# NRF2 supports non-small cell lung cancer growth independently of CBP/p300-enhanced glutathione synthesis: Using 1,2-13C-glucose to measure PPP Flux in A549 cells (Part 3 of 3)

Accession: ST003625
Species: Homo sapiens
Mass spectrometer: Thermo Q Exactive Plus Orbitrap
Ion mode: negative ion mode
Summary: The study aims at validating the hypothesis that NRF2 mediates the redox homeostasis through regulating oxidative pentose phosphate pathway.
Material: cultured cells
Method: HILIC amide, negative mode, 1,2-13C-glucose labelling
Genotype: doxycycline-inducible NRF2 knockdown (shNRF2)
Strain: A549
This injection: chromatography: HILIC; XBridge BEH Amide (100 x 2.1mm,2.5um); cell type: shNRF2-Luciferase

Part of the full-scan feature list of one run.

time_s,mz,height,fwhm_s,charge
129,348.870,3.4e6,24,-
129,114.935,2.2e6,1,-
129,167.836,1.6e6,21,-
130,346.872,4.2e6,25,-
130,171.831,8.3e5,23,-
130,115.014,6.3e5,4,-
130,286.039,4.5e5,5,-
130,446.768,4.5e5,6,-
130,178.050,8.4e5,13,-
130,134.046,2.4e6,8,1
130,357.835,8.4e5,33,-
130,355.838,8.2e5,42,-
130,248.846,3.4e5,5,-
131,61.987,1.8e6,9,-
132,158.938,1.1e6,39,-
132,136.862,2.3e6,56,-
132,258.135,1.7e6,3,1
132,158.020,4.6e5,6,-
132,248.987,4.8e5,53,-
133,145.024,3.7e5,5,-
134,699.492,6.8e5,3,1
134,188.092,5.0e5,23,-
134,96.921,1.3e6,2,-
135,384.251,2.0e6,3,1
135,216.124,5.6e5,3,-
135,329.208,4.0e5,2,-
135,238.913,3.7e5,26,-
135,61.987,1.6e6,3,-
136,90.018,3.0e6,2,-
137,61.987,1.5e6,2,-
137,134.046,1.3e6,1,-
137,247.031,5.4e5,10,-
137,164.983,3.9e5,14,-
137,248.848,3.4e5,6,-
137,274.132,8.8e5,6,-
138,90.018,2.4e6,15,-
138,266.998,3.8e5,15,-
138,96.921,1.4e6,1,-
139,245.034,1.7e6,10,-
139,250.072,1.2e6,8,-
139,174.963,1.1e6,22,-
139,82.953,9.1e5,47,-
139,278.938,6.9e5,18,-
139,249.970,5.4e5,172,-
139,252.069,4.7e5,7,-
139,241.965,4.0e5,18,-
139,213.017,3.8e5,7,-
139,123.901,3.7e6,4,-
139,65.013,1.7e6,14,-
139,258.135,1.1e6,3,1
139,242.961,6.1e5,20,-
139,277.942,4.4e5,18,-
139,173.967,3.6e5,16,-
139,550.327,4.3e5,6,1
139,279.039,4.4e5,8,-
140,61.017,3.7e6,26,1
140,207.029,3.2e6,2,1
140,134.046,1.5e6,3,-
140,163.039,1.2e6,2,1
140,150.024,5.9e5,6,-
140,305.010,4.5e5,40,-
140,84.950,3.5e5,23,-
140,439.212,9.8e5,2,1
140,165.018,4.9e5,28,-
140,111.080,4.4e5,3,-
140,325.213,2.1e6,3,1
140,148.027,1.4e6,6,-
140,114.935,7.8e5,3,-
140,95.951,6.9e5,21,-
140,168.066,5.1e5,8,-
140,176.961,4.9e5,17,-
140,361.190,3.9e5,3,-
140,268.801,3.5e5,8,-
141,123.901,3.8e6,2,-
141,112.050,3.2e6,5,-
141,61.987,1.8e6,4,-
141,135.970,9.5e5,62,-
141,514.350,2.8e6,5,1
141,134.046,1.6e6,5,-
141,303.013,1.2e6,43,-
141,155.001,5.8e5,13,-
141,278.975,5.6e5,22,-
141,188.035,2.5e6,19,-
142,123.901,3.5e6,2,-
142,115.014,3.0e6,2,-
142,194.905,7.9e5,20,-
142,398.104,3.4e5,46,-
142,193.997,5.1e5,4,-
142,187.060,6.8e5,29,-
143,96.921,1.8e6,5,-
143,275.982,4.3e5,20,-
143,276.978,1.6e6,21,-
143,183.015,6.1e5,3,-
143,140.009,3.8e5,6,-
144,144.044,9.3e5,12,-
144,114.935,4.8e5,2,-
144,123.901,3.2e6,3,-
144,61.987,1.5e6,4,-
144,259.936,6.5e5,53,-
144,281.055,5.4e5,7,-
